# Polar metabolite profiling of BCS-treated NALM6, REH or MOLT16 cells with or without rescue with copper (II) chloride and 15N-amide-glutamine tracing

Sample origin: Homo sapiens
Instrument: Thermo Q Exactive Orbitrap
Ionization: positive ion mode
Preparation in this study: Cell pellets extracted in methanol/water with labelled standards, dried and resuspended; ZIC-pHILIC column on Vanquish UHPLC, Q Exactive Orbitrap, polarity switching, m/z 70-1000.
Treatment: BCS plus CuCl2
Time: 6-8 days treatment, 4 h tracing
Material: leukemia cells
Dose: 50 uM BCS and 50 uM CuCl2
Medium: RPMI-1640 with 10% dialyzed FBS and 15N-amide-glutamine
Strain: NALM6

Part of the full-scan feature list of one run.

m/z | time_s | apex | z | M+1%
993.903 | 803 | 8.4e4 | - | -
152.057 | 803 | 6.4e4 | - | -
190.050 | 806 | 1.2e5 | - | -
457.074 | 808 | 2.5e5 | 1 | 17
479.056 | 808 | 7.3e4 | - | -
371.020 | 811 | 4.9e5 | 1 | 13
393.003 | 811 | 1.4e5 | - | -
331.028 | 811 | 1.3e5 | - | -
988.643 | 811 | 5.6e4 | - | -
621.440 | 820 | 1.3e5 | - | -
440.942 | 820 | 6.6e4 | - | -
220.925 | 821 | 5.2e4 | - | -
234.982 | 824 | 2.1e5 | - | -
172.982 | 824 | 8.5e4 | - | -
155.048 | 824 | 7.2e4 | - | -
164.930 | 824 | 5.8e4 | - | -
256.964 | 826 | 6.7e4 | - | -
710.788 | 826 | 5.6e4 | - | -
351.936 | 826 | 5.0e4 | - | -
188.176 | 827 | 1.9e5 | - | -
621.565 | 827 | 9.2e4 | - | -
374.902 | 827 | 5.9e4 | - | -
993.302 | 831 | 8.7e4 | - | -
828.754 | 831 | 5.4e4 | - | -
993.503 | 832 | 1.8e5 | - | -
993.703 | 832 | 1.2e5 | - | -
709.643 | 834 | 1.1e5 | - | -
135.102 | 834 | 7.2e4 | - | -
419.080 | 834 | 5.0e4 | - | -
388.021 | 835 | 3.0e5 | 1 | 18
555.144 | 835 | 1.7e5 | - | -
710.644 | 835 | 1.4e5 | - | -
442.021 | 835 | 8.2e4 | - | -
401.048 | 835 | 8.1e4 | - | -
714.639 | 835 | 7.7e4 | 2 | 58
621.815 | 835 | 7.0e4 | - | -
452.102 | 835 | 6.7e4 | - | -
448.032 | 835 | 6.4e4 | - | -
501.156 | 835 | 6.4e4 | - | -
581.974 | 835 | 5.2e4 | - | -
687.105 | 837 | 4.9e5 | 1 | 29
709.930 | 837 | 2.7e5 | - | -
380.128 | 837 | 2.6e5 | 1 | 13
382.013 | 837 | 2.6e5 | 1 | 18
681.096 | 837 | 2.5e5 | 1 | 25
709.787 | 837 | 1.8e5 | - | -
385.071 | 837 | 1.7e5 | 1 | 37
709.089 | 837 | 1.4e5 | - | -
474.084 | 837 | 1.3e5 | - | -
407.053 | 837 | 1.2e5 | - | -
400.052 | 837 | 1.0e5 | - | -
994.103 | 837 | 9.2e4 | - | -
166.050 | 837 | 8.4e4 | - | -
73.901 | 837 | 8.2e4 | - | -
426.049 | 837 | 8.1e4 | - | -
129.018 | 837 | 7.2e4 | - | -
156.029 | 837 | 7.0e4 | - | -
153.091 | 837 | 6.2e4 | - | -
643.143 | 837 | 5.9e4 | - | -
492.182 | 837 | 5.6e4 | - | -
87.008 | 837 | 5.6e4 | - | -
423.030 | 837 | 5.4e4 | - | -
279.100 | 837 | 5.2e4 | - | -
286.055 | 838 | 6.1e5 | 1 | 17
258.060 | 838 | 4.8e5 | 1 | 11
660.171 | 838 | 3.0e5 | 1 | 27
73.902 | 838 | 2.8e5 | - | -
710.073 | 838 | 2.6e5 | - | -
240.050 | 838 | 1.9e5 | - | -
422.035 | 838 | 1.5e5 | - | -
176.034 | 838 | 1.3e5 | - | -
425.139 | 838 | 1.2e5 | - | -
222.039 | 838 | 1.0e5 | - | -
339.102 | 838 | 9.9e4 | - | -
714.722 | 838 | 7.7e4 | - | -
441.134 | 838 | 7.6e4 | - | -
242.175 | 838 | 7.6e4 | - | -
138.019 | 838 | 7.2e4 | - | -
743.103 | 838 | 7.1e4 | - | -
689.081 | 838 | 6.1e4 | - | -
74.014 | 838 | 6.0e4 | - | -
986.191 | 838 | 5.5e4 | - | -
268.044 | 838 | 5.2e4 | - | -
711.065 | 838 | 5.1e4 | - | -
476.196 | 840 | 3.7e5 | 1 | 13
464.003 | 840 | 1.6e5 | - | -
344.040 | 840 | 1.4e5 | - | -
621.314 | 840 | 1.4e5 | - | -
322.059 | 840 | 1.3e5 | - | -
198.186 | 840 | 1.2e5 | - | -
710.502 | 840 | 1.2e5 | - | -
703.076 | 840 | 7.8e4 | - | -
714.555 | 840 | 7.1e4 | 3 | 124
111.008 | 840 | 5.7e4 | - | -
409.144 | 840 | 5.5e4 | - | -
468.181 | 841 | 1.9e5 | 1 | 19
710.359 | 841 | 1.7e5 | - | -
828.086 | 841 | 1.0e5 | - | -
84.081 | 841 | 8.5e4 | - | -
152.034 | 841 | 6.8e4 | - | -
